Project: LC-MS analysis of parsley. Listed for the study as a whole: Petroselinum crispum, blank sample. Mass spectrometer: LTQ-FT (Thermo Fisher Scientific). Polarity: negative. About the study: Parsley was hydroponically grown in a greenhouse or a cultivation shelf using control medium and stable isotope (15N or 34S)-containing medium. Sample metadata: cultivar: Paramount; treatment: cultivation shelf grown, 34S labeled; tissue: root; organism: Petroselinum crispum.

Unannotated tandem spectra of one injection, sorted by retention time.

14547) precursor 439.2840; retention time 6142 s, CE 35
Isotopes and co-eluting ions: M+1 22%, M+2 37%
259.209,17.8%
355.068,20.5%
379.343,20.6%
395.163,49.8%
397.414,100.0%
405.413,27.8%
411.453,17.4%
413.035,41.5%
422.886,18.2%
426.327,18.3%

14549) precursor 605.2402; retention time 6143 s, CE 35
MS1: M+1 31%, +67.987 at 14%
529.311,100.0%
545.242,2.2%
561.394,3.0%
563.243,2.5%
572.666,4.6%
573.280,23.1%

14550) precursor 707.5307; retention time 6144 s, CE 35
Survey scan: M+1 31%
299.323,100.0%
574.241,8.9%
644.669,10.5%
645.560,4.5%
653.525,18.2%
663.530,10.4%
670.269,5.0%
671.191,10.6%
688.796,18.4%
689.713,27.5%

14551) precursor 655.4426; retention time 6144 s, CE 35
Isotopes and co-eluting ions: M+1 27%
387.406,22.8%
389.289,100.0%
597.587,25.9%
599.403,40.2%
601.546,21.5%
609.147,64.7%
611.646,22.0%
617.588,17.7%
637.611,40.6%
639.232,63.7%

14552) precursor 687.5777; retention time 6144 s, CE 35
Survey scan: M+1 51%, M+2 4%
281.163,5.5%
628.696,2.6%
641.708,100.0%
669.493,4.7%

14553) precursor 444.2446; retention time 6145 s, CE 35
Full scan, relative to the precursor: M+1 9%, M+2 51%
354.337,30.7%
355.380,28.2%
381.466,30.0%
397.416,29.9%
400.244,40.2%
402.789,47.3%
408.351,91.1%
416.304,64.6%
426.394,100.0%
429.493,70.3%

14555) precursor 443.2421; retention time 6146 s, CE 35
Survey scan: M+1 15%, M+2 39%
340.138,10.8%
381.386,14.5%
387.404,53.6%
398.475,31.9%
399.491,52.5%
400.196,27.2%
407.465,100.0%
415.329,34.6%
424.379,17.9%
425.291,39.5%

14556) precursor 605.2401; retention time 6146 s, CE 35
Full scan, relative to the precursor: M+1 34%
529.352,100.0%
561.286,2.5%
573.104,30.0%

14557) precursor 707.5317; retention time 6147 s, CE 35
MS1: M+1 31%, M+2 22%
299.242,100.0%
376.829,7.3%
627.464,8.0%
644.693,12.8%
653.473,36.4%
663.328,16.2%
671.264,8.0%
672.389,8.1%
689.059,33.6%
690.002,6.6%

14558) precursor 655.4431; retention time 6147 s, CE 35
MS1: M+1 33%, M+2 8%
312.214,19.0%
401.414,16.8%
565.628,13.4%
587.262,16.0%
599.243,27.9%
601.466,41.8%
609.411,100.0%
611.488,37.0%
637.340,77.8%
639.700,62.4%

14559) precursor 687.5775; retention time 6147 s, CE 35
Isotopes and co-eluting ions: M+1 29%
255.090,2.3%
603.342,2.0%
627.703,3.2%
641.634,100.0%
642.719,4.9%
643.421,3.1%
669.572,3.6%

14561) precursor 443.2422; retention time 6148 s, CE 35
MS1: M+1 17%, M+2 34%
277.228,35.6%
353.349,20.2%
381.174,16.6%
387.430,100.0%
398.802,22.4%
399.489,42.4%
407.391,70.8%
415.473,30.2%
425.418,85.9%
429.455,19.1%

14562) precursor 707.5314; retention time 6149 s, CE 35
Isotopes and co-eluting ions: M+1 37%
377.396,20.2%
490.476,24.3%
538.625,21.4%
629.217,20.9%
644.821,57.9%
653.638,99.2%
661.241,36.3%
663.549,37.2%
688.953,100.0%
689.866,59.3%

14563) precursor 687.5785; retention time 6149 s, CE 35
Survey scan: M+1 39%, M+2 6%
281.291,2.7%
641.702,100.0%
643.381,4.6%
669.636,6.6%

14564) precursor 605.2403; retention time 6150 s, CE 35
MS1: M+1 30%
529.368,45.3%
530.334,100.0%
561.435,5.1%
562.477,3.8%
573.129,19.7%
574.231,26.5%
587.430,2.2%

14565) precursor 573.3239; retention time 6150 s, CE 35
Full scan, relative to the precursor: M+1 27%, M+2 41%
519.398,100.0%
529.464,9.3%
555.530,3.9%

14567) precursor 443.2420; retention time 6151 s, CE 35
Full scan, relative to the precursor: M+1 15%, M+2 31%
193.003,19.8%
367.367,20.2%
385.192,17.0%
387.352,87.6%
399.443,77.0%
407.312,100.0%
414.363,13.9%
415.497,28.7%
424.460,28.9%
425.468,79.3%

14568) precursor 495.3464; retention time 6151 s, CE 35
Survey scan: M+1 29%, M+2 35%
407.897,8.9%
431.138,100.0%
450.739,11.9%
451.441,15.1%
476.190,8.3%
477.396,53.6%
478.363,11.3%
479.374,13.2%
480.411,9.9%
481.259,5.5%

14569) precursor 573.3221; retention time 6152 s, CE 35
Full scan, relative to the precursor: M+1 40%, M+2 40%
519.450,100.0%
529.425,7.9%
554.810,2.3%
555.639,2.3%

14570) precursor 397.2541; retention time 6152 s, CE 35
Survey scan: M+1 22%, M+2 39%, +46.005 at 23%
313.229,13.1%
325.338,100.0%
335.336,15.7%
351.247,31.8%
352.654,18.0%
353.350,26.3%
367.440,11.4%
377.285,25.5%
379.335,53.1%
382.337,10.7%

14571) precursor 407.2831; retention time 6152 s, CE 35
325.285,2.9%
389.340,100.0%

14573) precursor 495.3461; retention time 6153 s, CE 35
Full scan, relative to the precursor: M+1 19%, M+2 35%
431.095,100.0%
433.391,9.5%
449.308,9.2%
450.460,14.2%
451.402,17.0%
467.469,8.7%
476.538,21.7%
477.450,67.1%
479.209,20.1%
480.355,10.9%

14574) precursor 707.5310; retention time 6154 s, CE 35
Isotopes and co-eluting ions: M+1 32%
300.335,100.0%
453.509,27.6%
646.445,32.2%
654.530,47.2%
660.563,37.4%
663.741,52.1%
665.721,48.0%
680.523,28.3%
689.761,80.7%
690.509,50.3%

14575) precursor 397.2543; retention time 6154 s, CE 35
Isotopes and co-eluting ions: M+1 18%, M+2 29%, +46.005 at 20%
313.361,7.0%
317.327,7.4%
325.309,97.8%
335.321,10.2%
343.393,79.5%
352.655,10.0%
353.386,35.3%
361.156,13.0%
377.286,9.6%
379.301,100.0%

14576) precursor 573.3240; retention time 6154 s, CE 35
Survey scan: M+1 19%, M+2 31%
519.556,100.0%
529.232,6.8%
555.369,5.7%

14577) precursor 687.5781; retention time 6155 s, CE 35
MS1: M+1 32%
581.156,4.0%
603.995,2.7%
641.874,10.2%
642.675,100.0%
644.492,5.5%
670.451,2.1%

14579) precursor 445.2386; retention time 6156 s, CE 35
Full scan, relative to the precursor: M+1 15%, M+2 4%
381.072,100.0%
389.381,4.4%
390.694,4.0%
399.221,12.1%
400.461,6.2%
401.355,13.3%
407.406,6.4%
408.276,10.5%
409.376,8.4%
427.354,13.1%

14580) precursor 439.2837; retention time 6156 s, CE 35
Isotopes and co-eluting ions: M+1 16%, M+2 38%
238.047,4.0%
299.343,12.7%
326.301,6.1%
368.980,4.3%
375.367,5.7%
377.369,5.6%
381.374,8.9%
395.088,12.8%
395.772,6.3%
421.363,100.0%

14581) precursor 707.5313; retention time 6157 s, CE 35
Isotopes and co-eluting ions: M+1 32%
299.276,100.0%
300.366,35.3%
359.270,10.4%
645.656,9.6%
654.495,27.7%
662.206,12.4%
672.350,10.3%
689.984,31.7%
691.146,27.9%
693.502,10.9%

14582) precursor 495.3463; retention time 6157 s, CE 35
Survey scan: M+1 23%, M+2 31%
431.082,100.0%
433.410,7.0%
449.323,5.7%
450.793,7.6%
459.435,6.8%
476.449,6.8%
477.361,36.5%
478.383,13.2%
479.388,13.0%
480.356,6.6%

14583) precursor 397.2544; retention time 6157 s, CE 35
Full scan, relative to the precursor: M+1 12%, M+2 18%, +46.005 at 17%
325.398,100.0%
343.423,51.3%
351.407,15.0%
353.279,16.8%
355.210,14.0%
361.116,11.7%
369.387,7.7%
377.452,8.9%
379.349,48.1%
381.232,7.3%

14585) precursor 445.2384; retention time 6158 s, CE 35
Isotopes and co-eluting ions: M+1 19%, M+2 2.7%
373.323,7.7%
381.050,100.0%
392.149,8.0%
400.247,9.5%
401.291,27.5%
407.325,13.5%
408.320,12.2%
409.275,13.1%
427.372,18.9%
439.317,8.1%

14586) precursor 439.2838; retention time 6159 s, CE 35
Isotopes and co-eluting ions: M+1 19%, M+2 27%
327.218,59.9%
328.371,27.8%
357.397,18.4%
367.231,19.0%
368.961,16.9%
381.402,34.9%
395.342,100.0%
409.421,32.3%
410.388,54.1%
420.893,67.9%

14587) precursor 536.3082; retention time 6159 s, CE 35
367.435,20.6%
436.738,43.8%
448.114,17.8%
490.385,23.8%
517.472,40.8%
518.780,100.0%
519.562,33.4%
521.344,95.0%
522.319,40.2%
531.850,19.6%

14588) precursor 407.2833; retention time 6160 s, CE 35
325.327,2.5%
389.341,100.0%

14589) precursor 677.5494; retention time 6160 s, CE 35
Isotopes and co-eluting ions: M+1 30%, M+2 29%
541.364,19.2%
578.845,15.3%
593.067,72.9%
613.104,100.0%
615.666,62.0%
633.004,25.7%
633.759,22.0%
641.627,19.2%
645.535,21.5%
659.720,53.4%

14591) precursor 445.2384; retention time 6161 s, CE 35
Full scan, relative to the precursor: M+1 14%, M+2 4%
381.081,100.0%
389.399,10.4%
399.225,9.8%
401.430,18.4%
407.255,16.7%
408.466,17.7%
409.339,15.9%
426.383,8.9%
427.230,14.0%
439.243,8.8%

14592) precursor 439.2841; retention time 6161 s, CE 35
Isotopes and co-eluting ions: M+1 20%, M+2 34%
327.369,14.3%
338.105,7.1%
349.218,9.8%
357.376,13.0%
367.436,13.3%
379.371,7.0%
395.245,52.3%
409.705,14.6%
410.469,19.0%
421.436,100.0%

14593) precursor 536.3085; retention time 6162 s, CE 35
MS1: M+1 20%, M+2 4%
414.332,44.2%
490.384,58.1%
491.372,100.0%
492.418,62.2%
500.288,46.9%
508.316,44.9%
517.741,64.9%
518.481,66.1%
519.498,60.2%
521.488,71.5%

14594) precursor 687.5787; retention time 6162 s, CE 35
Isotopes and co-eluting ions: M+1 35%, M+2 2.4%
373.238,2.7%
404.266,2.7%
414.481,3.2%
587.521,4.6%
603.680,6.4%
626.730,6.6%
642.247,20.4%
642.881,100.0%
670.395,9.1%
671.830,4.9%

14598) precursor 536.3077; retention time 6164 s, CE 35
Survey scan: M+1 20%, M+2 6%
381.281,43.8%
464.022,51.7%
477.657,22.8%
492.551,64.7%
500.781,25.9%
508.412,30.0%
517.631,34.1%
518.294,78.3%
519.379,100.0%
521.343,96.8%

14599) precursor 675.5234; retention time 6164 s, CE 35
371.234,8.3%
393.309,9.6%
541.512,11.7%
593.133,49.8%
613.047,100.0%
615.748,13.8%
623.640,8.9%
633.335,12.5%
645.387,9.3%
659.622,60.8%

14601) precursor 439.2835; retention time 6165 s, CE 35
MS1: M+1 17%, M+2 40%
172.994,9.9%
209.185,11.4%
351.329,12.3%
378.408,10.9%
382.418,14.6%
394.770,17.0%
397.239,100.0%
405.370,18.3%
410.785,22.1%
422.817,41.0%

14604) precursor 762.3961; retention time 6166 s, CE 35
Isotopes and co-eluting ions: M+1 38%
534.368,67.4%
572.362,26.7%
682.507,22.8%
717.929,25.9%
718.597,100.0%
726.475,54.7%
744.338,37.2%
745.472,26.2%
746.705,24.7%
747.672,21.3%

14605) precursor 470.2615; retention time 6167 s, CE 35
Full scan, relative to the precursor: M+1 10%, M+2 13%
341.292,14.3%
356.423,4.3%
371.215,5.3%
407.416,8.3%
423.170,5.0%
425.735,16.8%
426.440,100.0%
451.323,43.3%
452.266,42.3%
453.447,11.8%

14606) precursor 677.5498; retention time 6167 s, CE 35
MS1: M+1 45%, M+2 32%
343.058,11.1%
559.549,9.1%
592.960,33.5%
601.281,11.6%
609.432,11.5%
613.008,100.0%
615.676,16.6%
633.549,38.3%
641.326,8.3%
659.764,53.3%

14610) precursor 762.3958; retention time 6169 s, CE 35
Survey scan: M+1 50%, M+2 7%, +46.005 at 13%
508.398,23.3%
534.428,46.2%
572.315,33.6%
718.427,100.0%
726.573,51.6%
743.740,14.4%
744.557,29.0%
745.567,20.9%
746.624,37.9%
747.727,22.5%

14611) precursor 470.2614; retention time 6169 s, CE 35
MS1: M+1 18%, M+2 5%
407.952,5.1%
423.481,4.9%
425.345,4.4%
426.306,100.0%
427.226,6.7%
434.307,6.9%
451.393,48.2%
452.407,63.8%
453.418,5.3%
456.362,5.6%

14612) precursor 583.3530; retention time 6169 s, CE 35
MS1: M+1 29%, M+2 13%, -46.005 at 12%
381.153,87.6%
398.297,79.6%
495.676,55.3%
519.334,60.7%
525.034,61.5%
529.087,100.0%
537.675,74.5%
539.651,89.6%
565.408,74.3%
566.447,84.5%

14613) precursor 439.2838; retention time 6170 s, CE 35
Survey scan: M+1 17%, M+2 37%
171.092,30.7%
172.997,67.5%
208.876,61.6%
253.027,42.2%
387.403,30.3%
395.339,35.1%
397.283,78.3%
422.391,44.6%
423.409,100.0%
435.168,25.2%

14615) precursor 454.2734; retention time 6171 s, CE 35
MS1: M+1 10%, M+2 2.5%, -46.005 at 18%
407.564,17.5%
408.368,100.0%
435.926,5.0%

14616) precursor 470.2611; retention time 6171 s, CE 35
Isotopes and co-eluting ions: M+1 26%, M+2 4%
314.040,4.3%
385.241,3.7%
416.268,3.5%
425.441,15.0%
426.323,100.0%
441.125,3.2%
450.092,3.2%
451.417,59.0%
452.363,43.7%
453.127,12.1%

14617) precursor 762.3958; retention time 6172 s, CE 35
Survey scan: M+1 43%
507.293,47.0%
534.355,52.6%
674.290,37.7%
718.584,100.0%
726.701,45.6%
743.862,55.0%
744.632,97.3%
745.602,49.6%
746.673,45.7%
747.665,43.6%

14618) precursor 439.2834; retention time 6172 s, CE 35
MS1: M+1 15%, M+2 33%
155.148,25.0%
173.194,33.0%
209.001,57.8%
253.234,41.1%
347.385,60.7%
357.152,16.8%
395.224,49.5%
397.219,100.0%
413.305,23.6%
423.280,67.8%

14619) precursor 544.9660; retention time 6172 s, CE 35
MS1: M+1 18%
193.856,4.9%
471.791,6.3%
481.160,100.0%
491.394,13.9%
498.392,20.4%
499.229,48.7%
500.325,28.3%
501.297,13.0%
526.594,7.6%
527.499,12.1%

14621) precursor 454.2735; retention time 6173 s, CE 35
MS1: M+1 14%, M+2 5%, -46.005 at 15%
408.351,100.0%
436.381,2.9%

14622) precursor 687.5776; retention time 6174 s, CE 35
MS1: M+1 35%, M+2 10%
484.257,2.9%
507.394,2.6%
544.471,3.3%
581.121,6.9%
642.004,46.2%
642.775,100.0%
643.886,3.7%
644.797,7.9%
670.251,6.2%
671.551,3.8%

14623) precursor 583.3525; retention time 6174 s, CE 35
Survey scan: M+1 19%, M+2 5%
319.259,23.9%
413.447,25.3%
414.296,26.0%
446.241,25.9%
481.734,26.0%
537.457,66.9%
539.474,77.9%
540.313,26.4%
555.266,30.4%
565.466,100.0%

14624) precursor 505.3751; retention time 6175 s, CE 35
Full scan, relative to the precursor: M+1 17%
251.143,3.2%
283.040,2.4%
307.219,2.4%
391.322,2.7%
431.161,2.3%
459.497,100.0%
461.220,11.9%
469.508,3.1%
487.378,14.1%
488.388,2.5%

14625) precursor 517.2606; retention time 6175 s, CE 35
463.427,100.0%
471.162,4.8%
473.322,18.5%
474.654,6.3%
475.414,11.5%
489.446,6.9%
497.594,5.4%
498.750,6.0%
499.554,29.1%
501.578,10.7%

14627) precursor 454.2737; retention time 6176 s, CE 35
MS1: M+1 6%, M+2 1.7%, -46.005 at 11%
407.319,35.7%
408.346,100.0%
435.381,3.3%
436.290,2.7%

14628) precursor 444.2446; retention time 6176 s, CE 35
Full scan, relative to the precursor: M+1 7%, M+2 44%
259.208,20.9%
290.992,27.6%
332.322,21.8%
333.337,27.6%
381.271,33.9%
399.657,100.0%
400.446,79.5%
408.293,82.3%
425.315,89.0%
426.336,27.1%

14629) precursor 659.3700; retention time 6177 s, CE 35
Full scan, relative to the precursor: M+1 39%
409.382,12.5%
421.493,18.3%
447.246,36.7%
463.393,40.9%
465.244,23.8%
597.498,19.6%
615.470,100.0%
623.672,11.6%
641.489,32.7%
643.481,18.1%

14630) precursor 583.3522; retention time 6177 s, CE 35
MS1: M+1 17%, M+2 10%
385.312,32.4%
393.447,28.4%
515.466,37.5%
522.470,54.1%
523.370,52.2%
539.518,83.6%
540.600,24.5%
564.326,19.3%
565.456,100.0%
566.232,19.7%

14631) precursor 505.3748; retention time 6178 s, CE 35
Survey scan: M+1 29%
396.926,14.9%
417.486,11.6%
449.380,29.8%
458.927,34.3%
461.393,100.0%
462.664,16.3%
487.469,40.9%
488.576,13.1%
489.725,21.0%
499.405,14.8%

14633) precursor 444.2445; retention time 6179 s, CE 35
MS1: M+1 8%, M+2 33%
183.176,18.3%
291.337,24.3%
397.833,19.6%
399.355,44.6%
400.451,100.0%
402.467,25.0%
408.349,25.8%
425.375,62.5%
426.490,34.3%
427.736,18.2%

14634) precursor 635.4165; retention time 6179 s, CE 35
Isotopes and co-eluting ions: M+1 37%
276.180,11.4%
295.122,11.4%
305.203,14.4%
551.462,12.6%
577.736,20.6%
590.013,17.2%
591.571,51.0%
597.433,100.0%
599.200,89.4%
617.518,20.1%

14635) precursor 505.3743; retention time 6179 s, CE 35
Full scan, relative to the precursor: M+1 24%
361.027,27.4%
371.372,54.0%
417.461,21.8%
441.415,25.5%
449.967,21.1%
461.652,71.4%
463.484,79.2%
467.224,22.0%
475.465,29.8%
487.302,100.0%

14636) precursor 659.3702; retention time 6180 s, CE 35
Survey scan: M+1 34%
388.276,16.2%
405.370,23.7%
445.345,15.3%
447.325,50.0%
463.326,64.0%
465.460,15.7%
493.269,24.2%
615.442,100.0%
641.477,61.3%
643.339,41.8%

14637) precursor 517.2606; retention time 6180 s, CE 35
417.308,5.3%
461.420,6.8%
463.426,100.0%
473.402,10.0%
475.525,7.3%
489.322,8.7%
490.169,4.6%
499.496,17.7%
501.589,14.7%
511.397,4.5%

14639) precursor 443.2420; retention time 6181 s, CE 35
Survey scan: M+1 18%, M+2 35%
353.402,24.3%
369.345,24.8%
371.313,11.0%
389.334,24.2%
399.319,71.5%
407.408,100.0%
424.484,33.7%
425.424,34.7%
437.283,14.2%
438.120,13.5%

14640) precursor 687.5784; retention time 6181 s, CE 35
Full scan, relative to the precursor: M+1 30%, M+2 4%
497.561,2.0%
533.329,2.1%
641.678,100.0%
643.591,2.3%
651.579,2.1%
669.229,3.1%

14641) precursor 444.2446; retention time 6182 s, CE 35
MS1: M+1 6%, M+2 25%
291.225,41.1%
388.253,66.7%
389.295,72.0%
399.318,44.9%
400.072,100.0%
408.329,48.0%
425.297,33.7%
426.396,89.6%
427.506,70.0%
429.294,32.9%

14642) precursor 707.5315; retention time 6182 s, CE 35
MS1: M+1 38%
299.267,100.0%
397.337,11.3%
431.455,17.4%
579.513,9.7%
645.795,10.0%
653.471,55.2%
662.800,9.1%
670.894,29.2%
680.846,9.0%
689.129,75.7%

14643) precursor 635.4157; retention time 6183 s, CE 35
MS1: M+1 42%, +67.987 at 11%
299.316,11.1%
421.653,15.1%
581.312,8.3%
587.607,8.3%
589.353,12.1%
591.280,21.5%
597.307,100.0%
599.346,78.8%
616.696,15.4%
617.594,39.8%

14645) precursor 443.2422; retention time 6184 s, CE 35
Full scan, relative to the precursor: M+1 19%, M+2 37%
243.225,12.1%
353.215,11.1%
381.419,11.8%
387.306,19.0%
396.359,11.7%
399.364,48.6%
400.771,15.0%
407.330,100.0%
424.473,29.6%
425.396,33.6%

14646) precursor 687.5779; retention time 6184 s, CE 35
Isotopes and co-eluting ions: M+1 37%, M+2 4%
281.266,8.2%
430.108,2.4%
641.739,100.0%
643.590,2.4%
659.645,3.1%
669.409,3.7%

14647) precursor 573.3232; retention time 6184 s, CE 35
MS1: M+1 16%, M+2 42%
519.521,100.0%
529.264,3.4%
555.472,7.6%

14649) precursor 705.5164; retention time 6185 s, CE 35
299.332,89.9%
577.586,15.1%
591.430,14.2%
629.434,20.5%
648.435,19.2%
653.500,100.0%
662.900,13.6%
671.297,14.3%
689.203,72.6%
689.872,26.3%

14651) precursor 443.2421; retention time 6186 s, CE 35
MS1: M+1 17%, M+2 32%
231.057,28.1%
277.849,32.7%
353.284,35.2%
387.353,100.0%
389.143,49.9%
397.785,31.6%
399.245,89.8%
406.885,38.4%
424.417,53.8%
425.264,75.0%

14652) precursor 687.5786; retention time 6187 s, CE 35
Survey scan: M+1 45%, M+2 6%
281.351,2.1%
641.731,100.0%
643.112,4.3%
669.469,3.6%

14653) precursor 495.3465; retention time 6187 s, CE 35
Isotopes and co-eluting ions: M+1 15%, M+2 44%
241.760,5.3%
313.286,4.9%
423.450,9.1%
431.008,100.0%
451.477,12.5%
459.527,6.6%
476.459,12.0%
477.458,37.8%
478.468,6.8%
479.348,9.7%

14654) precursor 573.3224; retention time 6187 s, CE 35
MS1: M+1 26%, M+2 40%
517.483,2.4%
519.458,100.0%
529.208,3.8%
555.117,2.5%
555.845,3.7%

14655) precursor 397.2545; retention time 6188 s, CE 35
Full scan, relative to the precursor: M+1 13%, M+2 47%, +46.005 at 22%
291.022,8.4%
299.278,6.3%
336.960,8.8%
343.324,100.0%
351.388,23.3%
353.364,50.3%
355.262,11.0%
369.355,6.2%
376.465,6.9%
379.241,42.6%

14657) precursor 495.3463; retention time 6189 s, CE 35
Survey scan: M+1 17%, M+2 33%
431.125,100.0%
433.533,10.1%
451.061,5.2%
459.452,4.4%
473.427,3.9%
476.420,5.7%
477.320,20.9%
478.476,9.4%
479.359,10.2%
480.403,7.0%

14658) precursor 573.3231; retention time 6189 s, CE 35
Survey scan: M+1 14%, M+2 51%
519.447,100.0%
555.439,3.4%

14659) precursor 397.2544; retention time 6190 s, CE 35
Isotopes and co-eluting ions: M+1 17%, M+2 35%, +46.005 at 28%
220.270,3.1%
285.243,2.9%
325.377,100.0%
338.394,4.0%
343.373,61.3%
353.424,15.7%
354.120,9.1%
367.440,3.5%
369.414,14.9%
379.292,27.8%

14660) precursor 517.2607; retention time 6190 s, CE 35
349.309,2.8%
350.249,3.7%
461.674,6.4%
463.470,100.0%
473.320,14.5%
475.473,7.7%
498.428,2.9%
499.469,33.8%
501.571,3.3%
502.412,4.5%

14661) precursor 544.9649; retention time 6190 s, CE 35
269.181,6.3%
461.354,4.0%
481.101,100.0%
498.387,6.2%
499.320,25.1%
500.231,29.0%
501.384,15.2%
513.555,7.1%
526.452,11.2%
527.715,8.9%

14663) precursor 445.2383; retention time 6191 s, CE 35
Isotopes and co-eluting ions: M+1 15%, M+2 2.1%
357.256,6.3%
373.043,5.5%
381.108,100.0%
383.313,8.7%
398.936,12.5%
400.375,6.0%
401.383,18.8%
407.497,20.4%
409.450,13.1%
427.433,31.7%

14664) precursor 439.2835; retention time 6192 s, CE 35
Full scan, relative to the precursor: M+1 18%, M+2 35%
274.289,20.5%
349.370,18.1%
367.332,16.0%
371.415,14.7%
394.310,22.7%
395.470,77.2%
403.108,29.1%
420.712,46.3%
421.438,100.0%
422.317,15.8%

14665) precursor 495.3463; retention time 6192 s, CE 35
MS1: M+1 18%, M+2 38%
423.391,10.3%
431.130,100.0%
433.479,4.1%
449.117,8.2%
450.341,4.7%
451.405,16.9%
459.760,6.8%
477.508,32.3%
478.704,7.7%
480.381,3.8%

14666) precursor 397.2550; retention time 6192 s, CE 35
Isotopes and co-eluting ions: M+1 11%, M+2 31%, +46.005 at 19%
253.073,5.6%
313.037,20.7%
323.075,5.6%
327.289,7.4%
331.165,6.0%
343.373,100.0%
353.282,28.7%
359.299,9.3%
377.387,11.8%
379.284,27.8%

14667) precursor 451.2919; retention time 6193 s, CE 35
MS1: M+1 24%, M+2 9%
405.342,100.0%
407.356,3.0%
413.184,2.4%
415.340,2.7%
423.174,2.1%
432.526,2.3%
433.476,11.3%

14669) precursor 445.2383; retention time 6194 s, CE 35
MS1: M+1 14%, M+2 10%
332.348,6.4%
381.102,100.0%
400.376,7.4%
401.451,21.9%
407.428,11.1%
408.258,13.1%
409.426,17.3%
417.357,8.4%
426.825,8.7%
439.248,14.7%

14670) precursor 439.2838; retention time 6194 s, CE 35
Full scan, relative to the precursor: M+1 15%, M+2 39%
255.216,7.5%
369.333,9.3%
381.345,17.4%
393.183,6.2%
395.181,47.9%
403.395,6.4%
409.662,11.1%
411.191,11.8%
420.023,15.9%
421.389,100.0%

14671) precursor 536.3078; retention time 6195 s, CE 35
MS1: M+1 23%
468.458,50.5%
491.319,46.8%
492.294,36.5%
493.669,59.0%
500.829,33.8%
508.448,27.7%
518.008,51.9%
518.783,41.4%
520.695,38.7%
521.515,100.0%

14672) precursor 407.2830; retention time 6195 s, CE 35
389.339,100.0%

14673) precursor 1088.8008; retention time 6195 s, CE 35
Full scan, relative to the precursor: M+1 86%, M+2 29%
712.436,8.4%
720.319,14.5%
739.561,10.1%
757.869,11.0%
759.526,13.2%
916.320,15.7%
1027.292,6.6%
1042.933,48.8%
1043.570,100.0%
1061.252,17.3%

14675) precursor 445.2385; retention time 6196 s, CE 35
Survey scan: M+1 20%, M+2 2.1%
381.183,100.0%
400.320,11.8%
401.442,15.4%
403.454,10.4%
407.344,16.3%
408.463,8.3%
409.311,8.3%
427.239,19.3%
428.300,8.6%
439.284,12.8%

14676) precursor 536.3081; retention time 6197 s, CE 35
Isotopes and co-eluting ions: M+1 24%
468.436,24.9%
473.420,22.5%
490.267,35.7%
491.589,20.8%
493.162,25.5%
508.462,21.7%
517.732,34.1%
518.481,50.6%
519.410,50.6%
521.362,100.0%

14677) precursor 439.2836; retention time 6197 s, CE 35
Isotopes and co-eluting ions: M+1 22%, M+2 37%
289.093,14.5%
357.208,33.4%
377.361,28.5%
379.084,17.1%
394.763,27.6%
395.448,38.1%
403.374,25.9%
411.355,19.0%
421.365,100.0%
435.506,17.1%

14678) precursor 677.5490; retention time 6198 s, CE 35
417.479,46.0%
511.484,53.5%
549.533,47.5%
593.233,47.6%
601.414,27.5%
613.087,49.3%
633.427,100.0%
645.457,32.7%
659.087,27.0%
659.717,93.0%

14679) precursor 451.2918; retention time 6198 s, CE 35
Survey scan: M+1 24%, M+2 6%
389.154,3.6%
405.370,100.0%
407.495,3.5%
415.236,3.6%
433.328,7.5%

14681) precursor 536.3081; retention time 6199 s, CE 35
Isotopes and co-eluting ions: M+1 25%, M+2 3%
283.095,13.0%
490.560,41.1%
491.213,12.8%
492.256,14.1%
498.307,20.8%
508.169,16.7%
517.670,65.6%
518.700,20.0%
519.354,19.9%
521.392,100.0%

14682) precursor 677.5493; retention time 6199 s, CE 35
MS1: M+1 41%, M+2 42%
280.993,31.4%
511.305,100.0%
549.469,32.8%
607.412,49.5%
613.066,55.0%
615.583,62.9%
633.279,80.7%
639.499,41.5%
645.343,48.9%
659.458,65.3%

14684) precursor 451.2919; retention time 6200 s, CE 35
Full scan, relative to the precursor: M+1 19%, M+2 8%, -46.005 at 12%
405.438,100.0%
406.429,2.6%
407.381,2.9%
415.293,3.1%
433.080,7.5%

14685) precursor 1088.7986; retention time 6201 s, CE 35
423.253,11.1%
477.312,8.3%
566.108,9.6%
681.687,9.1%
712.727,7.3%
713.340,15.7%
759.443,7.7%
1028.717,7.9%
1043.731,100.0%
1071.433,14.8%

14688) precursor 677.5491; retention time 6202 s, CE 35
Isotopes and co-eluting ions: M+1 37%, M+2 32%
417.289,14.0%
512.392,15.4%
576.450,15.0%
587.628,16.3%
613.212,27.0%
615.897,37.5%
633.450,40.3%
634.981,14.7%
645.697,21.6%
659.651,100.0%

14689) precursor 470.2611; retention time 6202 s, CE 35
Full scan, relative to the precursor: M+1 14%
215.189,3.6%
369.733,8.4%
408.940,4.2%
426.285,84.8%
427.387,8.9%
451.322,100.0%
452.349,42.9%
453.413,8.4%
455.359,4.5%
456.399,5.6%

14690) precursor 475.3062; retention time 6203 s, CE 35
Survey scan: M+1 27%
160.119,5.4%
175.083,26.1%
375.401,13.1%
429.421,2.4%
430.496,4.7%
431.379,5.5%
439.398,2.4%
443.398,100.0%
444.359,3.0%
457.444,9.0%

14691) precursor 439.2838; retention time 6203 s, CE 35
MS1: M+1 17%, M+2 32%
198.957,16.2%
346.683,12.8%
351.197,15.0%
355.135,23.3%
387.112,17.7%
395.440,37.1%
397.457,79.7%
411.767,27.0%
422.882,100.0%
437.427,18.2%

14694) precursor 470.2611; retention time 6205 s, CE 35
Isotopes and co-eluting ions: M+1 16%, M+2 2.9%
396.350,6.4%
412.226,2.9%
424.323,4.2%
426.317,100.0%
427.155,5.4%
433.660,3.9%
450.238,3.8%
451.423,60.3%
452.402,60.5%
453.322,14.1%

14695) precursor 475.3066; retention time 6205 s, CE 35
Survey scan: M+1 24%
159.989,5.3%
175.056,25.0%
359.396,5.6%
429.468,4.2%
430.419,4.8%
431.310,6.6%
443.405,100.0%
444.470,6.4%
457.358,9.4%
458.476,3.3%

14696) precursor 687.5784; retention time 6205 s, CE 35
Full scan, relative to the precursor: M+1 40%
434.199,2.1%
604.249,2.2%
614.609,2.1%
641.941,17.0%
642.790,100.0%
656.739,2.0%
670.447,6.2%
671.118,4.3%
672.251,3.4%

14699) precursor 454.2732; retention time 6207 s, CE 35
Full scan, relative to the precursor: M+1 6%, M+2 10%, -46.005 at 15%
236.122,3.1%
251.095,4.9%
252.141,2.0%
301.220,42.7%
302.193,17.2%
407.390,34.7%
408.344,100.0%
435.253,8.3%
436.260,6.6%

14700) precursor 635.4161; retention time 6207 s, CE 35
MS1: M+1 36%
323.157,10.4%
531.397,12.3%
573.932,15.1%
592.560,40.2%
598.429,41.6%
600.554,100.0%
605.254,23.8%
610.273,11.2%
617.797,19.7%
631.700,10.8%

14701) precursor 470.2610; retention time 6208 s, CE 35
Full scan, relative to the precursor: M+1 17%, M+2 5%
341.145,12.3%
416.479,5.9%
423.269,6.0%
426.376,100.0%
440.664,5.9%
442.450,7.5%
443.500,9.6%
451.469,54.8%
452.267,55.6%
453.539,33.4%
